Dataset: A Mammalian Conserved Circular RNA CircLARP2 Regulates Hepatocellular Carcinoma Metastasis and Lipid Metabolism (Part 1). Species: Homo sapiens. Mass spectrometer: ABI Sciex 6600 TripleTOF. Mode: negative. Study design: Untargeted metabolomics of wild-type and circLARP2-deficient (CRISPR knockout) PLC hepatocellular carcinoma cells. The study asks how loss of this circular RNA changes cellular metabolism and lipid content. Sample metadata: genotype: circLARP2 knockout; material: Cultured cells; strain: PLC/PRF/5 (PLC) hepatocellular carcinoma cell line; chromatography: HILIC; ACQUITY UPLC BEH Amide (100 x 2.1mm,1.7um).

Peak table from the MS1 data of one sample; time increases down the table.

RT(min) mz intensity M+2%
9.68 1533.161 4.8e5 -
9.68 812.544 4.8e5 -
9.70 800.563 1.1e6 -
9.70 750.532 5.5e5 -
9.70 862.631 5.1e5 -
9.70 1388.061 4.7e5 -
9.70 1528.146 4.4e5 -
9.70 824.546 3.0e5 -
9.70 1644.163 2.5e5 -
9.70 928.572 2.1e5 -
9.70 293.177 1.4e5 -
9.72 1446.058 9.1e5 52
9.72 658.484 3.3e5 -
9.72 818.539 1.8e5 -
9.74 896.566 1.1e6 -
9.74 756.483 7.2e5 -
9.74 761.556 7.1e5 -
9.74 697.503 2.9e5 -
9.74 723.519 2.3e5 -
9.74 929.539 2.2e5 -
9.74 1570.114 1.9e5 -
9.74 253.218 1.2e5 -
9.75 899.569 1.1e6 22
9.75 1472.074 9.5e5 58
9.75 1612.156 6.2e5 67
9.75 834.530 5.3e5 -
9.75 822.569 4.8e5 -
9.75 806.594 4.1e5 -
9.75 1646.139 3.6e5 -
9.75 774.571 2.3e5 -
9.75 1572.114 2.0e5 -
9.75 670.484 1.6e5 -
9.77 1522.093 1.1e6 57
9.77 806.500 1.0e6 23
9.77 1496.074 7.3e5 -
9.77 891.596 4.2e5 -
9.77 937.585 2.5e5 -
9.77 868.470 2.1e5 -
9.77 958.537 1.9e5 -
9.79 1620.162 6.2e5 -
